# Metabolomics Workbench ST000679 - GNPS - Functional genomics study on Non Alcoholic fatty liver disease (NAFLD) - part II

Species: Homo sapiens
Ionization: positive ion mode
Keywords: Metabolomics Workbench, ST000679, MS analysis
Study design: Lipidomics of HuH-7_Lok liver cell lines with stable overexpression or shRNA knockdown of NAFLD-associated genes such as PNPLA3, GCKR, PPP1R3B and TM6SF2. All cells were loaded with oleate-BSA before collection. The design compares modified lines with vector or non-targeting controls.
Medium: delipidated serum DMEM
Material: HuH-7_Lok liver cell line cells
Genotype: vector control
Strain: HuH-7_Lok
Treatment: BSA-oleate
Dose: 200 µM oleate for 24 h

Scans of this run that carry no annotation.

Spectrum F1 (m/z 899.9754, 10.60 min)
(289.247 8) / (339.291 8) / (549.481 8) / (551.501 5) / (551.522 4) / (574.487 11) / (575.503 29) / (576.502 31) / (576.528 5) / (577.518 100) / (578.509 5) / (600.509 11) / (601.518 77) / (602.520 6) / (603.533 94) / (605.560 8) / (627.535 29) / (628.536 8) / (628.555 4) / (629.548 18) / (630.545 4) / (631.548 6) / (864.758 3) / (865.781 4) / (876.820 3) / (882.760 14) / (883.749 7) / (883.778 16)

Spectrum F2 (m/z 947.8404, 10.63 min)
(88.113 100) / (89.117 11) / (603.535 4) / (604.537 4) / (605.553 4) / (887.791 4)

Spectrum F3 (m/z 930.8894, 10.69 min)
(265.252 4) / (317.282 5) / (318.287 6) / (339.288 4) / (340.292 8) / (577.517 20) / (578.520 46) / (579.524 40) / (601.514 3) / (602.520 9) / (603.531 40) / (604.535 77) / (605.539 76) / (606.551 7) / (607.555 6) / (628.537 4) / (629.547 47) / (630.550 98) / (631.553 100) / (632.571 13) / (633.571 16) / (655.563 9) / (656.568 32) / (657.570 40) / (659.583 4) / (895.799 18) / (913.810 76) / (927.861 6)

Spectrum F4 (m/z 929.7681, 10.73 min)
(205.195 6) / (271.242 10) / (289.253 15) / (290.256 8) / (339.290 14) / (340.293 8) / (341.305 9) / (552.507 6) / (577.519 31) / (578.522 45) / (601.520 9) / (602.523 17) / (603.534 49) / (604.537 71) / (605.549 73) / (606.552 95) / (627.534 22) / (628.538 42) / (629.549 73) / (630.552 100) / (631.569 7) / (632.569 15) / (655.565 22) / (656.568 47) / (660.601 12) / (894.799 20) / (912.809 76) / (926.864 9)

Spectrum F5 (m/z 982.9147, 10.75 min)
(317.281 3) / (325.289 3) / (326.293 3) / (339.290 7) / (340.293 7) / (343.299 5) / (344.304 6) / (603.534 21) / (604.538 51) / (605.541 45) / (629.547 12) / (630.554 29) / (631.557 28) / (655.564 10) / (656.569 27) / (657.573 30) / (658.575 4) / (659.584 3) / (681.582 16) / (682.585 58) / (683.589 69) / (684.598 3) / (685.605 4) / (711.615 2) / (947.838 11) / (964.834 4) / (965.845 100) / (979.724 6)

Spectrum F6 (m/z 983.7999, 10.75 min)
(326.294 3) / (339.290 4) / (340.290 6) / (341.297 3) / (343.296 3) / (344.302 4) / (345.303 3) / (603.531 10) / (604.535 32) / (605.540 45) / (606.543 28) / (629.552 5) / (630.551 15) / (631.555 26) / (632.559 18) / (655.564 4) / (656.567 14) / (657.572 26) / (658.580 20) / (659.582 3) / (681.581 5) / (682.584 30) / (683.589 58) / (684.591 52) / (948.831 12) / (965.844 5) / (966.849 100) / (980.738 5)

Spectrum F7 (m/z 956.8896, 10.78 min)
(271.242 4) / (289.253 6) / (290.256 6) / (339.290 8) / (340.293 9) / (577.519 11) / (578.521 28) / (579.525 22) / (603.534 23) / (604.539 41) / (605.542 39) / (627.530 8) / (628.537 24) / (629.543 33) / (630.553 19) / (631.562 48) / (632.570 87) / (633.573 94) / (655.564 25) / (656.569 75) / (657.574 100) / (659.593 4) / (682.583 13) / (683.590 19) / (685.610 4) / (921.816 18) / (939.829 99) / (953.796 6)

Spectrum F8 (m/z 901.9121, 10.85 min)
(265.252 3) / (271.244 3) / (289.253 4) / (313.272 2) / (339.290 6) / (340.291 5) / (550.475 2) / (575.494 5) / (575.520 2) / (576.505 12) / (577.519 29) / (578.519 41) / (579.536 3) / (591.531 2) / (601.516 38) / (602.522 73) / (603.533 100) / (604.537 53) / (619.564 7) / (627.536 4) / (628.541 12) / (629.548 8) / (630.551 13) / (631.570 3) / (866.766 4) / (884.777 19) / (885.763 3) / (898.927 3)

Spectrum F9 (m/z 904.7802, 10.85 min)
(247.241 1) / (265.252 5) / (267.268 1) / (313.275 1) / (339.289 3) / (341.306 2) / (549.486 3) / (551.503 3) / (575.503 6) / (577.518 44) / (579.534 22) / (601.615 1) / (603.533 78) / (604.542 11) / (605.548 100) / (607.560 3) / (631.565 45) / (633.583 10) / (659.598 2) / (869.798 2) / (887.808 14) / (901.941 4)

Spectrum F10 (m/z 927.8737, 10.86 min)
(205.197 2) / (271.239 4) / (272.247 3) / (289.250 4) / (290.255 2) / (339.294 10) / (340.296 4) / (575.500 4) / (576.507 4) / (577.517 5) / (578.521 3) / (602.527 3) / (603.534 72) / (604.539 100) / (605.547 11) / (627.538 30) / (628.536 63) / (629.547 14) / (630.555 7) / (631.569 3) / (656.580 3) / (892.780 6) / (910.796 29) / (924.845 3)

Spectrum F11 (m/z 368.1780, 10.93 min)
(88.113 100) / (89.116 35) / (90.119 13) / (102.090 5) / (159.123 6) / (161.130 21) / (161.139 6) / (163.148 2) / (189.163 5) / (200.150 5) / (204.182 2) / (219.211 12) / (273.252 8) / (308.192 9) / (323.306 14) / (351.233 6)

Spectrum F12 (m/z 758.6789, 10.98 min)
(121.100 2) / (125.005 3) / (161.130 2) / (184.071 57) / (189.166 3) / (217.202 5) / (243.209 5) / (285.258 2) / (287.270 5) / (301.287 16) / (313.303 2) / (359.296 5) / (369.350 19) / (381.351 36) / (383.329 6) / (383.368 100) / (723.553 3) / (741.655 15) / (741.700 3) / (758.680 60)

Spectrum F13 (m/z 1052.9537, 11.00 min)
(88.112 10) / (1017.865 1) / (1049.586 1) / (1052.953 100)

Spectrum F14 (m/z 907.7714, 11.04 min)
(265.252 1) / (522.463 1) / (524.475 1) / (549.489 2) / (550.486 3) / (551.501 3) / (552.506 5) / (577.520 21) / (578.523 35) / (579.533 9) / (580.539 16) / (605.550 58) / (606.553 100) / (607.566 39) / (608.569 71) / (633.582 23) / (634.585 51) / (635.599 2) / (636.600 5) / (661.610 2) / (662.615 5) / (890.820 4) / (904.951 3)

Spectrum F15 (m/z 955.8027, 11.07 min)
(289.256 4) / (317.283 5) / (318.290 4) / (339.287 7) / (577.511 5) / (578.515 5) / (602.523 4) / (603.535 39) / (604.536 62) / (605.549 6) / (627.523 4) / (628.531 7) / (629.550 14) / (630.552 26) / (631.567 24) / (632.569 25) / (633.580 9) / (655.566 46) / (656.571 100) / (659.599 4) / (682.572 9) / (920.811 16) / (937.803 4) / (938.827 70)

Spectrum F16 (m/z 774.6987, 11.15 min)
(135.117 2) / (147.115 2) / (148.120 1) / (161.130 2) / (162.132 1) / (175.146 1) / (184.072 16) / (189.161 1) / (203.176 1) / (233.223 2) / (234.227 1) / (235.242 1) / (243.209 2) / (244.213 1) / (259.241 1) / (260.243 2) / (273.258 1) / (287.271 2) / (288.276 2) / (368.348 2) / (369.350 55) / (370.356 95) / (371.357 49) / (605.540 1) / (633.545 1) / (633.577 3) / (757.671 8) / (774.702 100)

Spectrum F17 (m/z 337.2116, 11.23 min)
(59.063 100) / (84.083 3) / (194.097 2) / (254.148 13) / (279.087 5) / (295.206 1) / (319.298 3) / (320.261 2) / (337.214 60)

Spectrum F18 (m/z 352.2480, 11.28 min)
(74.098 100) / (149.022 2) / (279.088 7) / (279.159 1) / (310.170 2) / (334.976 2) / (352.243 38)

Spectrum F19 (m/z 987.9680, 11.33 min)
(575.503 20) / (576.507 27) / (577.517 3) / (578.521 5) / (601.518 3) / (602.522 5) / (603.534 46) / (604.537 62) / (629.549 3) / (630.552 5) / (631.565 6) / (632.570 9) / (659.596 6) / (660.599 12) / (661.613 9) / (662.616 17) / (686.615 5) / (687.627 64) / (688.630 100) / (689.646 6) / (690.648 14) / (713.642 6) / (714.647 14) / (715.660 16) / (716.663 39) / (952.875 3) / (970.887 24) / (984.743 4)

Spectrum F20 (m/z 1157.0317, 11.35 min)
(339.290 1) / (549.484 1) / (573.482 1) / (575.502 22) / (577.517 8) / (601.513 16) / (603.534 29) / (604.540 1) / (605.551 2) / (629.544 1) / (631.562 1) / (839.742 1) / (857.753 23) / (865.766 1) / (874.785 1) / (883.769 13) / (885.796 1) / (900.801 1) / (992.884 1) / (1140.015 4) / (1157.037 100)

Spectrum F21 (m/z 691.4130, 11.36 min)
(301.141 30) / (413.265 100) / (691.417 29)

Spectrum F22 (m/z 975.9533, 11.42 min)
(563.502 7) / (564.503 10) / (575.501 6) / (576.504 10) / (577.517 7) / (578.520 11) / (589.518 7) / (590.518 11) / (591.534 5) / (592.532 10) / (603.534 17) / (604.536 27) / (662.616 4) / (674.614 3) / (675.627 46) / (676.631 100) / (687.628 4) / (688.631 11) / (689.645 7) / (690.648 19) / (701.644 6) / (702.646 17) / (703.659 7) / (704.663 19) / (715.656 3) / (716.665 8) / (958.889 7) / (972.792 3)

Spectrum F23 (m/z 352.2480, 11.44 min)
(69.073 1) / (73.874 2) / (74.070 1) / (74.098 100) / (88.113 2) / (149.025 1) / (156.138 1) / (209.133 3) / (293.149 1) / (317.212 2) / (352.249 48)

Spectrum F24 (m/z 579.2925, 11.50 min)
(301.140 100) / (579.292 16)

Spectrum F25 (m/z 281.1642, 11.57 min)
(57.073 1) / (65.040 1) / (93.035 2) / (121.028 4) / (122.032 4) / (123.033 3) / (127.086 1) / (149.023 53) / (150.026 82) / (151.028 100) / (205.083 3) / (205.098 1) / (206.090 7) / (207.091 16) / (281.164 24)

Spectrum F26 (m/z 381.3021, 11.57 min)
(60.083 3) / (61.087 1) / (102.128 100) / (103.132 38) / (229.201 1) / (279.169 2) / (311.268 2)

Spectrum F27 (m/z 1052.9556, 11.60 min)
(339.292 1) / (627.534 3) / (639.533 1) / (641.544 2) / (653.550 1) / (655.570 1) / (667.572 2) / (675.628 2) / (689.623 1) / (689.645 1) / (689.674 1) / (701.637 1) / (701.660 1) / (703.638 1) / (703.663 1) / (715.654 1) / (727.648 1) / (729.673 11) / (743.682 1) / (753.684 5) / (967.836 1) / (967.878 1) / (994.886 11) / (1035.938 6) / (1049.498 1) / (1052.957 100)

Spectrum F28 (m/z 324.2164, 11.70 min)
(59.052 1) / (86.097 3) / (87.048 2) / (88.120 3) / (101.060 3) / (107.970 2) / (149.023 47) / (149.128 2) / (158.973 3) / (158.988 2) / (164.068 4) / (194.120 1) / (205.084 30) / (218.033 4) / (221.159 4) / (223.114 2) / (223.135 1) / (279.154 29) / (279.166 24) / (282.148 2) / (282.183 15) / (307.180 5) / (307.218 7) / (324.213 100)

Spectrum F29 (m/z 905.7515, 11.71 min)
(577.517 8) / (578.521 17) / (603.538 21) / (604.535 56) / (605.547 86) / (606.551 100) / (631.559 4) / (632.567 15) / (888.807 6)

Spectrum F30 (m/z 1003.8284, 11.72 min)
(576.508 2) / (589.516 4) / (590.522 8) / (592.538 2) / (603.532 29) / (604.535 40) / (618.552 2) / (677.652 2) / (678.637 3) / (690.648 3) / (703.658 46) / (704.660 100) / (716.663 3) / (717.681 4) / (718.672 9) / (729.678 2) / (730.691 4) / (732.690 5) / (986.911 4) / (1003.816 16)

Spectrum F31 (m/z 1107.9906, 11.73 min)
(59.063 2) / (737.656 1) / (743.698 1) / (767.654 1) / (995.929 1) / (1022.848 1) / (1022.915 40) / (1025.823 1) / (1025.914 1) / (1047.875 2) / (1047.935 12) / (1047.970 2) / (1049.903 4) / (1049.947 8) / (1049.999 1) / (1066.928 2) / (1091.004 1) / (1107.990 100)

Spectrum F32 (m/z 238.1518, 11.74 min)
(84.079 14) / (87.052 2) / (88.111 7) / (88.116 11) / (112.047 3) / (112.056 3) / (113.036 5) / (137.031 4) / (137.072 11) / (137.101 6) / (153.090 12) / (154.069 2) / (154.077 4) / (154.102 8) / (155.025 4) / (155.082 12) / (165.090 6) / (196.110 9) / (196.143 23) / (196.152 7) / (203.095 5) / (220.099 7) / (220.189 7) / (221.160 23) / (238.154 100)

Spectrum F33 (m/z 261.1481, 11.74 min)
(88.115 10) / (98.975 100) / (99.980 28) / (115.056 11) / (141.003 12) / (141.011 12) / (158.992 13) / (159.034 22) / (160.040 22) / (160.045 9) / (163.081 4) / (184.072 9) / (201.036 15) / (201.065 10) / (202.038 5) / (202.083 10) / (242.969 38)

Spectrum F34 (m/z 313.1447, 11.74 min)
(57.072 1) / (59.063 2) / (65.042 1) / (91.055 78) / (97.071 1) / (105.028 2) / (121.036 2) / (149.022 100) / (205.084 28) / (226.983 3) / (239.070 4) / (239.083 2) / (244.951 1) / (253.221 2) / (263.236 7) / (271.948 6) / (281.249 2) / (295.218 4) / (296.210 3) / (313.141 49)

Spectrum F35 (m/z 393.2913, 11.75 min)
(57.068 3) / (57.077 2) / (71.087 7) / (72.092 4) / (95.037 1) / (113.132 4) / (114.140 3) / (115.087 1) / (115.117 2) / (121.027 1) / (122.027 1) / (149.023 96) / (150.027 89) / (151.028 53) / (167.032 10) / (168.036 12) / (169.036 14) / (244.906 1) / (263.158 5) / (279.166 2) / (280.161 12) / (281.168 13) / (297.936 2) / (315.906 2) / (332.945 3) / (333.006 2) / (393.289 100)

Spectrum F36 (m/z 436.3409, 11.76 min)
(71.085 3) / (84.082 3) / (88.109 4) / (149.023 54) / (167.040 11) / (217.052 17) / (235.081 4) / (261.045 28) / (279.160 6) / (315.880 2) / (335.209 7) / (349.220 4) / (353.226 7) / (377.126 64) / (391.286 49) / (394.243 7) / (395.080 5) / (419.277 10) / (436.346 100)

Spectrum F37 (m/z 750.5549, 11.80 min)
(88.113 7) / (147.118 1) / (149.135 1) / (161.134 1) / (175.150 1) / (189.166 1) / (243.209 1) / (273.259 1) / (367.337 7) / (369.351 35) / (733.680 3) / (733.718 1) / (750.553 100)

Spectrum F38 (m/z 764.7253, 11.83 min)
(102.128 14) / (135.116 2) / (147.112 2) / (161.130 4) / (175.142 3) / (189.167 4) / (203.177 3) / (217.188 2) / (231.208 3) / (247.265 4) / (271.231 3) / (287.283 3) / (299.277 7) / (301.297 8) / (313.296 4) / (367.356 4) / (369.350 78) / (381.353 76) / (383.366 51) / (579.525 3) / (579.546 4) / (601.505 3) / (623.494 8) / (663.451 5) / (729.599 4) / (747.701 8) / (747.732 5) / (764.720 100)

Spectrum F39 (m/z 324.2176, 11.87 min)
(86.099 6) / (88.115 5) / (101.061 1) / (105.075 1) / (113.059 1) / (121.025 1) / (149.022 38) / (163.074 4) / (181.065 5) / (205.084 27) / (222.977 1) / (223.108 8) / (263.991 2) / (264.199 4) / (265.163 4) / (271.169 5) / (279.157 46) / (282.169 4) / (307.180 3) / (324.220 100)

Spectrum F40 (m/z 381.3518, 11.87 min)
(60.085 4) / (61.086 2) / (88.115 2) / (102.128 100) / (103.089 2) / (103.131 41) / (123.117 2) / (133.104 1) / (135.116 2) / (147.113 1) / (149.020 3) / (159.115 2) / (175.151 1) / (177.162 2) / (189.164 2) / (191.176 1) / (203.176 2) / (217.193 3) / (229.194 3) / (245.229 1) / (271.245 2) / (280.092 2) / (285.267 2) / (299.271 9) / (311.272 2) / (320.953 1) / (363.315 2) / (381.351 41)

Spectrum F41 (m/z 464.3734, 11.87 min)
(74.098 98) / (88.112 8) / (147.066 2) / (149.016 13) / (223.059 6) / (326.992 4) / (341.022 5) / (343.014 31) / (381.223 2) / (429.110 8) / (431.082 2) / (447.124 16) / (464.372 100)

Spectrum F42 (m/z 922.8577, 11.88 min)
(201.164 1) / (203.175 1) / (257.227 1) / (367.336 4) / (369.353 3) / (473.435 2) / (527.498 1) / (577.517 2) / (621.557 3) / (621.587 1) / (623.499 1) / (623.575 99) / (649.589 62) / (651.619 1) / (905.811 2) / (922.855 100)

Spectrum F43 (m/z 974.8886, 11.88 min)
(367.325 1) / (369.352 2) / (621.568 1) / (623.574 6) / (647.578 4) / (649.590 53) / (675.607 68) / (701.631 1) / (957.874 1) / (974.888 100)

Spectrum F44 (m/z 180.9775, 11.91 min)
(54.995 11) / (55.057 7) / (57.068 7) / (61.070 11) / (65.011 8) / (69.074 6) / (71.954 6) / (79.054 4) / (79.948 20) / (89.064 2) / (98.976 100) / (105.032 10) / (117.054 26) / (121.033 16) / (121.099 11) / (121.120 15) / (122.979 16) / (139.037 3) / (139.969 3) / (140.001 35) / (148.099 12) / (163.963 13) / (164.135 13) / (180.975 36)

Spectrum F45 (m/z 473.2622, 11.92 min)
(59.063 59) / (59.070 8) / (88.115 16) / (102.123 2) / (302.134 8) / (413.257 22) / (413.273 92) / (473.260 100)

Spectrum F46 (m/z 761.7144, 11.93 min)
(125.000 1) / (184.073 23) / (185.075 4) / (229.187 1) / (273.261 1) / (287.267 1) / (301.288 1) / (367.331 4) / (367.347 3) / (369.353 14) / (375.359 1) / (395.388 1) / (473.436 4) / (539.461 2) / (635.587 2) / (649.593 1) / (761.716 100)

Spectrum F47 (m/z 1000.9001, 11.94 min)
(365.327 1) / (369.349 1) / (589.498 1) / (621.558 3) / (623.570 5) / (647.585 1) / (649.589 27) / (673.584 1) / (673.608 1) / (675.609 4) / (677.621 6) / (701.621 67) / (983.855 1) / (983.905 1) / (997.709 1) / (1000.902 100)

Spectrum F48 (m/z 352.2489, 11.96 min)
(74.098 100) / (86.100 1) / (149.021 2) / (279.091 3) / (279.149 1) / (352.248 37)

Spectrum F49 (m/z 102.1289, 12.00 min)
(53.007 1) / (57.072 2) / (58.067 11) / (59.900 1) / (60.047 64) / (60.083 32) / (61.067 1) / (72.083 2) / (74.098 7) / (84.083 1) / (102.128 100)

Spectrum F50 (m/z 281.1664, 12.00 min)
(121.029 4) / (122.030 3) / (123.034 3) / (149.022 58) / (150.026 78) / (151.028 100) / (205.085 4) / (206.088 8) / (207.091 18) / (281.165 23)

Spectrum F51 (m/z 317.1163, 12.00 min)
(88.114 5) / (98.971 1) / (102.093 1) / (146.077 1) / (151.044 1) / (248.972 2) / (256.954 2) / (256.967 11) / (282.255 8) / (299.164 3) / (300.116 2) / (300.151 1) / (300.229 1) / (317.117 100)

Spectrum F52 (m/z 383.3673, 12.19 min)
(81.070 2) / (95.086 2) / (109.101 1) / (121.100 1) / (123.117 1) / (133.101 2) / (135.116 2) / (147.116 2) / (149.132 2) / (161.132 2) / (163.146 2) / (175.147 3) / (189.163 3) / (203.180 1) / (205.195 1) / (217.194 2) / (229.194 2) / (231.211 1) / (243.210 1) / (257.227 1) / (259.242 1) / (271.242 2) / (273.256 1) / (287.275 4) / (301.141 43) / (301.289 13) / (313.287 7) / (383.365 100)

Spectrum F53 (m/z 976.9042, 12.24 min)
(367.337 1) / (369.355 1) / (621.559 7) / (623.578 5) / (649.590 78) / (651.607 4) / (677.620 29) / (703.644 1) / (959.881 1) / (976.905 100)

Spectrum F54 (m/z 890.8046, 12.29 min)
(59.063 1) / (563.500 1) / (575.501 1) / (577.521 2) / (589.518 1) / (590.519 2) / (591.534 35) / (603.534 16) / (604.542 1) / (605.547 2) / (617.552 2) / (619.571 1) / (631.563 1) / (808.581 1) / (873.789 1) / (890.811 100)
